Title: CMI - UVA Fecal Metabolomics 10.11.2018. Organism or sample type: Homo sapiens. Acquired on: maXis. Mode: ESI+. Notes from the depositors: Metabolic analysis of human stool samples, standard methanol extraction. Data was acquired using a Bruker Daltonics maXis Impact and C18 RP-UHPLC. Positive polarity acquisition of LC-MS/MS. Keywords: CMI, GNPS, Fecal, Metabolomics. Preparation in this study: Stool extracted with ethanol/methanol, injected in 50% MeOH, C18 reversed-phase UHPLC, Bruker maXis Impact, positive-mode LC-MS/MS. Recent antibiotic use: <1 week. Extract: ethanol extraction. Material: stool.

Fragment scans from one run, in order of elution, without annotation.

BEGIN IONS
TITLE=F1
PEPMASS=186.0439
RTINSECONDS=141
183.019 5
162.009 6
161.972 8
160.972 6
153.037 7
149.074 6
143.995 4
141.958 9
136.957 4
127.978 7
126.968 4
125.980 6
120.981 20
118.964 4
116.970 6
114.958 6
113.959 6
102.970 16
92.897 6
85.964 12
85.049 6
84.960 100
END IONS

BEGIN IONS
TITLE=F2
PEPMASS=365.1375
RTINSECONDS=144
365.141 100
357.217 6
347.187 8
344.164 9
329.174 17
326.980 6
313.115 8
311.163 6
310.996 8
281.164 7
277.054 6
275.082 13
259.121 8
232.923 11
229.027 8
184.077 7
155.086 7
149.024 7
141.027 5
132.998 8
120.918 8
106.034 6
END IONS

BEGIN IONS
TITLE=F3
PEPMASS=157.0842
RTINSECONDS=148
157.084 100
140.080 6
139.078 14
134.009 10
133.015 12
120.090 12
110.967 9
106.995 15
99.047 9
93.035 9
84.044 13
END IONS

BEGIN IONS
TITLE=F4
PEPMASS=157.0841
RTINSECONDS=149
157.084 100
150.979 8
146.965 4
144.972 6
142.123 3
132.172 6
132.106 5
132.034 3
120.033 8
117.960 7
113.062 3
106.991 12
97.065 15
95.085 2
90.015 7
83.052 6
81.033 5
END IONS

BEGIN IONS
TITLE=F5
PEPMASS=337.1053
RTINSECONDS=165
337.105 100
335.116 4
318.185 6
318.132 6
286.692 6
267.090 5
194.154 4
193.095 5
189.085 7
144.070 9
141.102 7
136.054 5
126.091 7
120.086 6
112.081 5
109.077 7
106.066 5
103.092 4
95.087 7
86.095 12
86.072 5
85.030 6
END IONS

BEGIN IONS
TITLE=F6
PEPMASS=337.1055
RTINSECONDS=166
337.106 100
335.165 4
318.189 7
318.167 7
314.146 4
277.089 5
263.196 4
228.022 4
227.148 4
215.111 3
190.093 4
178.090 4
176.103 5
165.032 3
144.062 4
129.071 4
128.071 4
123.043 5
105.066 4
86.096 8
85.030 9
81.067 4
END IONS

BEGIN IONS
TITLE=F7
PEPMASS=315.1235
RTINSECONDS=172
313.208 4
296.187 9
295.114 4
211.075 3
183.142 3
183.073 3
181.051 4
163.028 3
159.089 4
150.094 7
150.066 11
149.060 100
137.063 3
132.079 5
125.100 3
121.088 4
120.082 14
106.039 3
105.034 43
103.056 4
98.099 3
77.036 4
END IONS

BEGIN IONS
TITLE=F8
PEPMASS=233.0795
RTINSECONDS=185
233.080 100
226.138 10
225.108 9
217.115 7
215.034 10
201.053 9
200.084 7
197.057 15
177.067 9
168.080 8
163.098 8
163.028 7
131.085 7
131.008 7
128.950 7
126.048 8
121.024 6
120.082 8
112.996 8
105.034 9
102.972 7
84.960 15
END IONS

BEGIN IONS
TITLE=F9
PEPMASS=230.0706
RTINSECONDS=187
230.071 24
225.065 9
215.022 24
207.055 10
197.012 28
181.040 9
179.002 24
165.994 3
163.028 7
161.998 3
160.991 25
150.064 39
149.061 30
147.983 5
145.019 7
119.000 4
117.001 8
106.037 17
105.034 100
100.991 3
95.049 6
77.039 12
END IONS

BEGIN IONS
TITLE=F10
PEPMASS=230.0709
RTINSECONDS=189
230.070 22
225.065 9
215.024 19
211.082 4
211.049 4
207.051 9
197.013 20
180.004 4
179.003 19
165.991 4
163.029 8
160.992 13
151.068 6
150.064 34
149.059 29
145.017 7
117.002 5
107.085 3
106.037 14
105.034 100
95.049 4
77.037 6
END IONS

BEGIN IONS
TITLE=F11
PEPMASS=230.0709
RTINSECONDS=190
225.062 15
220.012 14
215.034 17
212.105 19
211.097 15
208.079 15
203.115 16
195.104 15
181.099 21
169.064 27
160.986 15
154.998 14
151.066 31
150.063 100
149.059 53
145.099 20
145.013 17
109.066 26
107.082 14
105.034 87
104.981 14
77.004 14
END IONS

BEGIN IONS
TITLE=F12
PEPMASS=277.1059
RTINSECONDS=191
277.102 100
248.116 14
237.004 12
233.105 13
232.198 13
194.141 11
191.096 12
190.085 11
179.003 13
165.068 26
163.074 16
162.117 19
159.085 11
150.126 10
149.064 12
135.011 13
134.961 15
124.091 10
107.049 11
99.082 15
95.059 11
93.069 14
END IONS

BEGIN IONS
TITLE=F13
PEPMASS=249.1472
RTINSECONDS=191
249.147 100
225.060 6
224.104 6
221.110 10
220.094 8
216.054 6
215.146 7
201.863 6
197.136 8
194.084 7
185.048 6
181.045 5
173.083 9
167.072 6
141.022 8
134.107 6
128.988 6
123.060 8
122.086 6
115.056 6
107.044 6
105.034 6
END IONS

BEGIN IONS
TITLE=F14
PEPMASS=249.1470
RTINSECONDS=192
249.148 100
228.098 7
220.135 8
207.149 6
204.980 6
191.035 5
175.080 5
173.059 5
165.057 5
163.070 7
158.996 4
158.117 6
147.082 5
131.088 5
125.059 5
108.061 8
107.051 5
101.099 5
95.012 5
94.065 5
93.068 5
85.031 5
END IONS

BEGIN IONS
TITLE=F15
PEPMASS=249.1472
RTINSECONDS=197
249.144 100
237.122 28
237.084 34
214.087 27
207.041 35
206.071 25
204.102 38
204.067 25
174.085 35
167.034 30
166.087 24
160.074 25
142.046 32
137.084 27
131.072 33
113.095 25
110.068 25
99.080 37
98.097 28
95.087 45
84.958 28
84.081 25
END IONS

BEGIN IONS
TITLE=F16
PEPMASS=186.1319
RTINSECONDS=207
181.125 11
181.036 13
170.060 11
167.104 11
165.021 11
163.115 100
163.011 13
162.009 11
150.014 11
145.105 41
145.035 14
143.996 10
141.095 10
137.057 10
132.965 14
128.970 15
128.099 13
127.093 29
126.991 12
99.066 22
97.049 11
84.959 11
END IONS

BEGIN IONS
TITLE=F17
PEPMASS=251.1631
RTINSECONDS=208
251.162 100
249.231 8
235.792 8
235.187 9
223.099 11
222.094 12
205.101 7
194.101 8
192.071 9
181.116 9
176.110 8
163.110 8
160.991 17
151.025 8
149.095 16
127.058 9
123.083 9
109.102 10
105.037 11
105.004 7
97.072 13
93.072 9
END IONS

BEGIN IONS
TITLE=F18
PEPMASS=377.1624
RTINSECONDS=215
313.101 2
295.086 6
277.077 4
259.101 3
258.102 100
215.025 9
209.067 2
206.090 6
197.084 11
197.012 19
189.042 2
179.002 19
163.075 2
161.995 2
160.991 19
117.001 3
105.033 7
END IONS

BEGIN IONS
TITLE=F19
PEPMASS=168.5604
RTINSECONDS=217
166.058 16
158.063 4
157.052 15
155.042 3
152.969 3
151.016 3
149.011 4
148.045 6
141.054 3
134.021 2
133.013 2
123.118 3
114.043 4
112.991 8
107.083 2
106.035 7
105.034 100
99.085 2
98.988 2
96.997 2
95.046 3
85.066 3
END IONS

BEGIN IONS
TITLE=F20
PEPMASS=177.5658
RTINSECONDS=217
173.047 7
171.034 4
166.059 11
157.046 14
155.039 7
146.061 6
134.062 14
133.018 11
131.001 11
130.063 11
117.001 10
112.994 30
106.047 8
105.069 10
105.033 100
91.057 9
77.039 22
END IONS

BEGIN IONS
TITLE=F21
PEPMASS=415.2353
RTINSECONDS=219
415.240 100
413.301 12
341.091 13
298.142 16
261.103 14
257.156 46
247.126 13
227.128 35
209.120 12
193.089 30
179.008 17
171.102 13
149.098 23
149.061 59
125.098 20
117.066 16
115.040 29
112.074 12
105.035 15
97.103 28
93.069 12
89.058 29
END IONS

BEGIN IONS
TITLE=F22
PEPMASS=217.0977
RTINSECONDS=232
217.094 100
213.111 11
210.111 11
209.111 18
204.052 17
195.979 11
195.054 11
194.091 11
185.108 14
184.090 15
179.061 16
177.988 11
177.024 16
165.003 12
164.145 15
149.001 14
105.037 23
100.990 13
100.941 15
96.995 13
93.069 11
83.084 11
END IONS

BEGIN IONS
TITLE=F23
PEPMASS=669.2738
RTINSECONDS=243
669.273 100
667.405 6
667.330 6
666.445 5
609.247 11
429.196 5
369.177 6
259.103 5
234.073 5
227.153 8
199.020 6
169.103 10
147.086 6
143.084 11
141.072 6
131.085 5
129.071 5
128.060 7
125.098 6
124.114 7
111.081 5
105.063 8
END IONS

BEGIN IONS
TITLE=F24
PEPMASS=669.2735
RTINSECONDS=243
669.275 100
666.476 9
632.366 10
610.260 9
609.258 10
542.287 9
489.205 11
409.166 16
388.185 9
369.176 14
227.145 27
213.234 10
169.103 20
155.076 11
154.080 18
145.099 12
135.085 17
121.063 11
105.067 12
91.052 17
85.065 12
79.053 9
END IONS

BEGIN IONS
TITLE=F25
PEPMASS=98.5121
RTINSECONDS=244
96.032 70
96.009 100
95.011 58
87.007 85
86.006 82
78.999 73
END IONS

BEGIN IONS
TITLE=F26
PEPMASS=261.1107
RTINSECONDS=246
261.108 100
245.061 5
227.083 9
215.157 7
215.028 5
189.168 6
189.007 8
183.035 7
171.036 17
163.075 4
161.131 6
160.990 5
145.089 16
144.960 7
143.102 5
138.993 7
121.063 8
105.033 8
98.977 9
97.063 6
93.070 7
86.101 11
END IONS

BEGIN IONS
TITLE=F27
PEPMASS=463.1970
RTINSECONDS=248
463.195 100
461.247 6
460.840 4
425.256 4
407.709 4
393.137 4
357.669 4
347.117 4
299.055 5
275.198 4
275.127 4
246.114 4
243.077 4
183.096 4
172.101 4
163.147 5
147.114 8
126.024 8
121.101 10
95.087 4
93.070 11
79.054 6
END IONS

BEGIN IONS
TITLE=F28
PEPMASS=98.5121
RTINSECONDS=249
97.011 10
96.011 25
91.025 12
88.023 14
87.004 100
86.008 25
85.024 12
78.002 15
76.017 3
END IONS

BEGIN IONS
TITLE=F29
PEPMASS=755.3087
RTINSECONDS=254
755.313 100
753.285 8
695.291 14
635.276 12
576.239 10
575.248 7
455.216 13
368.349 8
313.182 11
299.141 10
292.088 11
288.189 7
253.159 15
228.173 8
195.115 11
184.130 8
183.106 7
169.100 15
165.070 12
129.070 8
115.056 12
91.055 14
END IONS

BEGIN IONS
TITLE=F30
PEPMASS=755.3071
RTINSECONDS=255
755.315 100
751.460 6
697.284 11
696.293 9
313.188 7
299.137 18
283.098 8
276.936 7
261.106 6
258.130 6
241.136 11
213.133 8
211.151 7
195.119 7
180.092 8
176.967 9
173.101 8
157.102 11
154.080 7
142.075 8
131.087 9
95.050 7
END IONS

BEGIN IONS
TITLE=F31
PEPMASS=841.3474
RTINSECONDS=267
841.343 100
823.433 8
663.270 7
661.288 15
651.270 7
602.279 9
518.308 9
493.080 8
483.106 8
482.231 7
414.650 8
382.100 8
279.175 15
263.076 9
199.112 10
193.097 8
159.116 9
141.070 8
131.086 13
129.067 9
105.071 7
93.069 15
END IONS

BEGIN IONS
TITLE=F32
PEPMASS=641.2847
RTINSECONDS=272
641.283 100
639.310 8
471.191 14
453.181 27
337.120 7
319.115 10
301.096 25
263.083 42
260.057 8
246.075 7
245.072 61
228.132 18
228.055 7
227.130 71
227.059 82
210.053 7
209.049 42
185.115 7
171.104 8
132.990 7
125.097 9
107.085 10
END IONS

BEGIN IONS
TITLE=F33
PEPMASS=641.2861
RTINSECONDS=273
641.284 88
436.284 18
415.244 18
399.158 18
335.236 20
295.164 16
283.087 17
276.142 20
263.079 35
245.069 100
241.082 25
227.132 64
227.059 42
209.049 56
191.104 17
191.039 19
189.114 17
183.031 16
179.005 18
153.023 27
135.114 18
97.099 19
END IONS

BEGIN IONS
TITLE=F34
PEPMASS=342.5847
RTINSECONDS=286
287.024 3
285.027 5
284.031 4
283.027 38
267.022 4
265.019 6
239.000 5
212.984 3
194.973 2
182.972 2
176.998 2
163.075 7
150.985 2
150.064 3
149.060 65
132.974 3
106.037 9
105.034 100
95.050 3
77.039 12
END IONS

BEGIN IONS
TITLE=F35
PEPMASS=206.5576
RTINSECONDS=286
198.017 3
197.012 18
195.051 8
183.217 4
179.001 28
167.107 3
165.992 2
164.959 3
160.991 15
117.004 3
116.989 2
108.087 5
107.043 4
105.034 100
95.051 6
83.049 4
77.034 3
END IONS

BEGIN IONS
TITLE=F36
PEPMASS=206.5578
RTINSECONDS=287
197.124 4
197.010 13
194.974 4
190.118 4
180.005 10
179.003 23
168.995 4
165.998 5
164.996 4
160.992 11
157.089 4
150.129 6
149.096 4
149.065 4
147.981 6
128.969 4
117.002 5
106.039 4
105.034 100
84.958 5
81.034 5
77.039 5
END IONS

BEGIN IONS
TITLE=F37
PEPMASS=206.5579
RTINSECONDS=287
201.010 3
199.046 3
197.014 11
196.955 3
195.050 12
187.146 3
184.004 7
179.004 18
171.006 4
160.989 11
158.067 3
150.982 3
150.125 3
125.987 3
118.008 3
117.004 6
106.038 15
105.034 100
101.092 2
95.031 4
77.039 9
END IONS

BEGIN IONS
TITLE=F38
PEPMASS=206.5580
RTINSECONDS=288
204.972 2
203.137 2
200.994 2
198.016 5
197.014 18
195.048 6
179.003 14
162.967 2
160.992 7
124.051 2
119.005 2
115.076 3
106.038 7
105.034 100
95.048 2
77.041 4
END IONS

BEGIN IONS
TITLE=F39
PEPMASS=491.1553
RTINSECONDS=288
475.100 4
345.057 2
336.090 4
335.099 12
334.097 100
215.025 4
197.013 12
179.001 9
160.990 5
149.061 24
117.004 2
105.034 15
77.039 2
END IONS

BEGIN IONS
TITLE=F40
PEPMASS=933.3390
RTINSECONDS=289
669.335 5
637.238 12
621.229 11
620.231 17
619.225 100
469.049 45
452.039 7
451.039 19
389.089 8
371.072 7
337.106 7
327.051 5
309.051 6
285.063 7
267.056 13
249.047 5
223.028 8
197.014 17
187.003 5
179.002 10
160.992 31
149.062 9
END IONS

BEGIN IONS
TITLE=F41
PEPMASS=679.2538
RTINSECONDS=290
636.199 4
635.191 5
620.223 6
619.225 14
469.049 6
389.091 4
389.063 6
371.082 9
367.146 6
366.144 28
365.135 100
341.293 4
338.107 15
337.104 80
288.926 4
227.114 4
215.022 4
179.003 5
163.114 5
160.991 7
149.057 9
97.067 5
END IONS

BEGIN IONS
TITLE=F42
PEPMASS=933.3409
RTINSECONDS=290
637.241 12
621.229 8
620.228 44
619.225 100
470.061 10
469.046 37
452.045 11
451.031 16
372.093 5
371.086 21
345.065 6
337.102 8
311.119 6
296.149 6
249.047 9
241.043 6
215.025 20
197.016 9
179.001 24
178.011 5
160.991 33
149.062 6
END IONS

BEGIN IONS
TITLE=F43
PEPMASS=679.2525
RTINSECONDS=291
677.368 5
677.189 3
637.205 4
619.224 22
521.340 5
469.060 6
367.133 8
366.142 22
365.200 4
365.138 100
338.110 6
337.107 51
296.910 3
229.124 3
225.103 4
213.112 4
179.007 4
163.117 5
160.993 10
149.058 4
143.108 3
109.068 3
END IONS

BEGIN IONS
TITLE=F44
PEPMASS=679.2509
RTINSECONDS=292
619.228 14
469.052 6
443.715 7
369.183 5
366.141 24
365.135 100
339.110 5
338.110 13
337.276 4
337.107 42
337.069 5
263.233 6
247.982 5
209.059 5
192.045 4
186.059 5
179.002 9
163.153 8
163.065 4
160.992 4
156.083 6
149.056 4
END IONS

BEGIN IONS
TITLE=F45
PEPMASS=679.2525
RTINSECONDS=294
677.196 5
676.430 5
619.235 10
525.254 4
513.294 5
456.742 6
366.142 18
365.136 100
363.264 4
338.105 10
337.104 43
275.204 6
271.077 4
263.238 6
258.180 4
248.119 4
245.232 5
179.005 4
163.079 4
155.103 4
137.070 4
121.104 4
END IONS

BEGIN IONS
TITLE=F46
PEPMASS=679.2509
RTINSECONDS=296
677.377 9
601.362 5
577.375 4
555.104 4
528.307 4
417.132 5
391.040 4
366.134 22
365.137 100
363.250 6
338.102 4
337.107 61
306.073 5
271.150 5
259.120 4
214.968 4
197.008 5
179.002 10
171.107 4
163.115 4
153.138 5
149.058 7
END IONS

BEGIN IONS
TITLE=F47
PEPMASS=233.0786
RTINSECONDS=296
233.082 100
228.926 13
222.151 14
221.036 13
217.013 10
211.974 10
193.088 5
189.962 18
163.028 17
157.018 10
155.074 15
145.015 7
116.940 11
105.038 18
98.062 12
95.093 18
84.960 11
END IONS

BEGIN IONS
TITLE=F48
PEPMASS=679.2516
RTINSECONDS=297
677.367 8
619.264 6
558.290 6
462.663 6
459.151 9
441.212 7
407.107 7
366.138 19
365.138 100
345.228 6
339.295 6
338.107 22
337.159 7
337.105 67
322.150 6
314.090 8
249.039 6
227.135 9
194.116 6
149.061 7
81.069 6
81.038 6
END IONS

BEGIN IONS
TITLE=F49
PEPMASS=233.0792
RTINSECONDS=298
187.937 56
187.008 47
169.951 43
161.993 46
151.073 36
130.964 47
127.087 46
110.975 30
105.035 44
84.960 100
END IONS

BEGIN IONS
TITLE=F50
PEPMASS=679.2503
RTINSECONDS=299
637.192 9
560.057 11
539.323 9
523.273 12
501.340 11
366.141 23
365.190 11
365.137 100
360.229 9
338.109 29
337.106 78
268.052 10
263.061 10
246.144 9
233.010 10
230.126 9
220.937 9
191.032 9
189.111 14
159.094 12
117.074 11
109.060 9
END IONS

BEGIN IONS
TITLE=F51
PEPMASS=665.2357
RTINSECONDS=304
663.337 3
430.297 3
353.084 3
352.126 25
351.178 3
351.122 100
349.212 2
338.109 13
337.106 84
259.202 3
249.046 3
234.991 2
223.086 2
221.146 2
214.952 2
177.115 3
166.097 3
160.989 3
155.112 2
133.086 5
127.079 2
125.023 3
END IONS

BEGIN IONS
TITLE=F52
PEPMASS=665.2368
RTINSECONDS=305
579.307 2
481.138 2
451.138 2
353.130 6
352.124 23
351.122 100
338.110 15
337.173 3
337.107 74
245.064 2
210.120 3
177.114 2
166.093 5
124.081 5
102.071 4
89.059 5
85.103 3
END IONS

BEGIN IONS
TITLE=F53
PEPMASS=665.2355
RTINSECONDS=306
661.884 2
592.313 2
353.135 3
352.123 14
351.121 100
338.113 13
337.107 84
275.198 2
240.115 3
199.125 3
188.103 3
133.087 10
124.081 3
121.099 2
102.069 3
89.057 5
END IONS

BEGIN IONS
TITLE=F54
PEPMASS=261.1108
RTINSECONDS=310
261.110 100
225.130 14
219.088 9
202.110 9
197.013 6
174.974 8
165.021 8
140.078 7
120.082 12
117.071 12
116.069 6
99.948 7
82.065 6
END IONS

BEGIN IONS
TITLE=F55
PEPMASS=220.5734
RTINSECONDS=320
215.020 47
214.970 12
209.065 25
202.013 15
197.007 32
195.975 27
179.152 17
179.002 46
168.994 18
163.117 13
161.095 23
160.992 27
150.989 17
141.070 5
138.950 14
131.002 8
119.051 13
106.039 31
105.034 100
95.045 9
92.020 17
77.039 35
END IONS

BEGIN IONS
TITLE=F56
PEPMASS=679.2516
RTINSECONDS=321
366.140 11
365.136 58
338.108 16
337.106 100
END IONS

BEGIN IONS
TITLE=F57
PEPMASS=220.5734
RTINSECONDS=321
215.026 6
208.092 5
197.931 2
197.015 23
183.975 6
179.004 14
165.167 7
163.994 5
160.995 7
151.070 5
150.984 8
141.959 4
136.926 6
119.994 7
117.001 4
105.034 100
96.988 5
93.000 7
77.038 19
END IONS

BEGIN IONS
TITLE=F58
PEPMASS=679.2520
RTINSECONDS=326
676.400 4
676.313 3
368.144 2
367.145 4
366.145 25
365.137 100
352.185 3
351.182 5
338.212 2
338.105 8
337.205 14
337.106 57
335.219 3
333.174 3
320.191 2
319.194 5
161.995 2
105.035 2
END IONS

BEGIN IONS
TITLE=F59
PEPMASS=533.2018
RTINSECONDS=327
521.146 5
504.147 4
503.141 13
399.114 3
381.103 2
364.127 2
363.132 9
362.129 100
301.110 17
215.024 6
197.012 8
179.002 7
164.080 3
163.076 29
160.991 7
106.037 5
105.034 39
END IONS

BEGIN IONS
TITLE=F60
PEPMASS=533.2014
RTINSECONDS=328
521.154 5
504.143 4
503.139 13
399.114 4
381.104 2
363.131 11
362.129 100
301.110 17
215.024 4
197.012 6
179.002 8
164.079 4
163.076 29
160.992 9
106.038 2
105.034 41
77.039 2
END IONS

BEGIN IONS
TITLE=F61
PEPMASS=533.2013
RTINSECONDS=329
521.149 6
504.142 5
503.139 17
399.112 5
381.099 3
363.131 10
362.129 100
301.111 20
215.023 6
197.013 10
179.002 12
164.080 4
163.076 41
160.992 11
106.038 4
105.034 54
77.038 3
END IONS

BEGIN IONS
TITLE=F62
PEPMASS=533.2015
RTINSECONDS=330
521.148 6
504.143 5
503.139 14
399.112 6
381.102 2
364.124 3
363.132 11
362.128 100
301.111 23
215.023 4
197.012 8
179.002 8
164.079 5
163.076 36
160.992 8
149.060 2
106.037 2
105.034 37
END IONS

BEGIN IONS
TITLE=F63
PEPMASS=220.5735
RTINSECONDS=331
218.072 3
215.022 11
214.081 4
197.015 22
196.023 3
191.018 4
179.130 4
179.000 15
177.022 4
163.079 11
160.992 15
160.931 3
150.987 4
148.990 3
144.060 3
117.007 3
106.039 3
105.034 100
96.057 3
95.051 5
78.045 3
77.039 9
END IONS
